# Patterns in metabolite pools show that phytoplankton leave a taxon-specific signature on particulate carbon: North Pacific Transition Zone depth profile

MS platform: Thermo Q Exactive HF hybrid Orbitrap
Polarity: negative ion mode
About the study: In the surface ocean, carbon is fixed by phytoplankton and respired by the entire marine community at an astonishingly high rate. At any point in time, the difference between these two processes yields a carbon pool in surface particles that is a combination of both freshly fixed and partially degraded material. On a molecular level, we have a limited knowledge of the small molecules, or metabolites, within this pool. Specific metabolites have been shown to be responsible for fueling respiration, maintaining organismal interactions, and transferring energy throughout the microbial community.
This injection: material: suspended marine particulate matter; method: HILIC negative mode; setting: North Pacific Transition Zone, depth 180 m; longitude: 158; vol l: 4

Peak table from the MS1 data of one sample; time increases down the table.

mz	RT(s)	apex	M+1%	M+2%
216.830	1074	1.2e5	-	-
186.078	1075	1.5e5	-	-
358.842	1075	1.4e5	-	-
162.067	1075	1.4e5	-	-
143.071	1075	1.0e5	-	-
125.899	1076	4.2e5	-	-
218.905	1076	1.5e5	-	-
294.849	1076	1.3e5	-	-
91.039	1076	1.1e5	-	-
138.019	1076	1.0e5	-	-
157.015	1077	1.5e5	-	-
213.073	1077	1.2e5	-	-
60.975	1078	2.5e5	-	-
61.009	1078	2.1e5	-	-
224.906	1079	1.8e5	-	-
125.035	1079	1.3e5	-	-
258.882	1081	1.7e5	-	-
74.024	1081	1.4e5	-	-
144.975	1081	9.3e4	-	-
112.936	1082	1.8e5	-	-
107.024	1083	1.4e5	-	-
226.054	1083	1.2e5	-	-
137.940	1084	2.7e5	-	-
105.045	1084	1.7e5	-	-
159.067	1084	1.7e5	-	-
157.051	1084	1.6e5	-	-
175.062	1084	1.1e5	-	-
137.035	1084	9.0e4	-	-
91.029	1085	4.3e5	-	-
60.979	1085	1.9e5	-	-
147.067	1085	1.4e5	-	-
65.013	1085	2.1e5	-	-
308.049	1086	2.2e5	-	-
124.051	1087	1.7e5	-	-
152.917	1088	3.2e5	-	-
254.857	1088	2.8e5	-	-
110.035	1088	1.8e5	-	-
108.019	1088	1.5e5	-	-
93.008	1088	1.2e5	-	-
138.067	1088	1.1e5	-	-
223.798	1088	9.4e4	-	-
227.558	1089	2.2e5	-	-
157.015	1090	1.4e5	-	-
158.934	1095	3.2e5	-	-
238.892	1095	2.7e5	-	-
107.044	1095	1.9e5	-	-
107.933	1097	1.4e5	-	-
60.980	1098	2.0e5	-	-
118.903	1098	1.1e5	-	-
103.998	1100	4.5e5	-	-
143.071	1100	1.1e5	-	-
61.009	1100	2.3e5	-	-
60.975	1100	2.2e5	-	-
97.972	1101	1.8e5	-	-
213.073	1101	1.1e5	-	-
92.024	1102	4.1e5	-	-
65.013	1102	3.9e5	-	-
81.045	1102	3.1e5	-	-
82.040	1102	2.9e5	-	-
124.051	1102	2.4e5	-	-
108.019	1102	2.2e5	-	-
260.874	1102	2.1e5	-	-
111.055	1102	1.8e5	-	-
99.019	1102	1.8e5	-	-
162.067	1102	1.5e5	-	-
74.024	1102	1.4e5	-	-
61.027	1103	3.8e5	-	-
95.024	1103	2.1e5	-	-
61.006	1103	1.9e5	-	-
60.976	1103	1.6e5	-	-
227.561	1104	1.9e5	-	-
216.831	1105	1.6e5	-	-
358.841	1105	1.4e5	-	-
88.003	1105	1.4e5	-	-
93.008	1105	1.2e5	-	-
114.019	1105	1.0e5	-	-
131.036	1106	3.8e5	-	-
122.035	1106	3.6e5	-	-
134.035	1106	2.8e5	-	-
121.051	1106	2.3e5	-	-
171.067	1106	2.1e5	-	-
159.067	1106	2.0e5	-	-
105.045	1106	2.0e5	-	-
150.067	1106	1.9e5	-	-
123.055	1106	1.9e5	-	-
60.957	1108	2.5e5	-	-
138.066	1108	1.8e5	-	-
352.824	1112	1.2e5	-	-
221.801	1112	1.1e5	-	-
196.976	1113	3.4e5	-	-
61.009	1113	2.4e5	-	-
218.905	1113	1.2e5	-	-
61.998	1115	2.3e5	-	-
118.903	1115	8.8e4	-	-
138.019	1115	1.6e5	-	-
162.893	1115	8.5e4	-	-
339.905	1116	3.3e5	-	-
374.807	1116	1.3e5	-	-
226.054	1116	1.3e5	-	-
294.849	1117	1.2e5	-	-
199.170	1117	1.1e5	-	-
136.051	1118	4.1e5	-	-
95.024	1118	2.3e5	-	-
107.024	1118	2.2e5	-	-
97.040	1118	2.0e5	-	-
98.024	1118	1.9e5	-	-
125.035	1118	1.8e5	-	-
93.008	1118	1.8e5	-	-
175.062	1118	1.7e5	-	-
358.842	1118	1.2e5	-	-
121.040	1118	1.2e5	-	-
117.018	1118	1.1e5	-	-
223.798	1119	1.1e5	-	-
163.062	1120	2.9e5	-	-
157.051	1120	2.4e5	-	-
130.040	1120	2.1e5	-	-
162.067	1120	1.5e5	-	-
149.046	1120	1.4e5	-	-
189.078	1120	1.4e5	-	-
97.972	1120	1.3e5	-	-
171.139	1121	1.6e5	-	-
80.011	1121	1.2e5	-	-
150.067	1122	2.0e5	-	-
61.027	1125	3.5e5	-	-
258.883	1126	2.1e5	-	-
103.998	1126	1.8e5	-	-
112.998	1126	7.8e4	-	-
192.910	1127	2.6e5	-	-
167.836	1127	1.1e5	-	-
169.833	1128	2.1e5	-	-
213.073	1128	1.2e5	-	-
346.872	1129	3.1e5	-	-
60.979	1129	1.5e5	-	-
116.906	1130	1.8e5	-	-
224.906	1130	1.7e5	-	-
60.974	1130	1.8e5	-	-
116.934	1132	4.7e5	-	-
61.018	1132	4.6e5	-	-
118.903	1132	1.4e5	-	-
143.071	1133	1.6e5	-	-
264.900	1133	1.2e5	-	-
138.019	1133	1.1e5	-	-
61.005	1136	2.2e5	-	-
82.040	1136	1.6e5	-	-
157.015	1136	1.3e5	-	-
134.035	1139	2.8e5	-	-
199.170	1139	1.2e5	-	-
120.056	1140	3.0e5	-	-
227.560	1140	1.8e5	-	-
114.019	1140	1.6e5	-	-
64.000	1140	1.5e5	-	-
148.051	1141	4.8e5	-	-
163.062	1141	3.6e5	-	-
171.067	1141	2.5e5	-	-
133.051	1141	2.4e5	-	-
121.051	1141	2.4e5	-	-
123.055	1141	2.4e5	-	-
175.062	1141	2.2e5	-	-
162.067	1141	1.7e5	-	-
147.067	1141	1.4e5	-	-
187.062	1141	9.4e4	-	-
61.009	1142	3.2e5	-	-
60.975	1142	2.3e5	-	-
61.009	1142	1.8e5	-	-
256.891	1142	1.5e5	-	-
61.037	1142	1.4e5	-	-
103.998	1142	1.2e5	-	-
61.027	1143	3.6e5	-	-
60.979	1143	2.0e5	-	-
226.054	1143	1.5e5	-	-
107.024	1144	4.7e5	-	-
122.035	1144	4.2e5	-	-
98.024	1144	3.8e5	-	-
124.051	1144	3.4e5	-	-
118.040	1144	3.3e5	-	-
110.035	1144	3.2e5	-	-
130.040	1144	3.2e5	-	-
81.045	1144	3.0e5	-	-
61.003	1144	2.8e5	-	-
189.078	1144	2.5e5	-	-
121.040	1144	2.2e5	-	-
159.067	1144	2.1e5	-	-
108.019	1144	2.1e5	-	-
99.019	1144	2.0e5	-	-
100.039	1144	1.1e5	-	-
60.957	1146	3.1e5	-	-
212.835	1146	3.0e5	-	-
144.975	1146	1.6e5	-	-
117.018	1148	1.2e5	-	-
188.939	1149	1.3e5	-	-
118.903	1149	1.2e5	-	-
61.004	1150	2.1e5	-	-
164.939	1150	1.2e5	-	-
107.933	1150	1.2e5	-	-
60.974	1152	2.0e5	-	-
64.000	1152	1.4e5	-	-
196.935	1152	1.2e5	-	-
158.008	1152	1.1e5	-	-
80.011	1153	1.7e5	-	-
116.906	1153	1.3e5	-	-
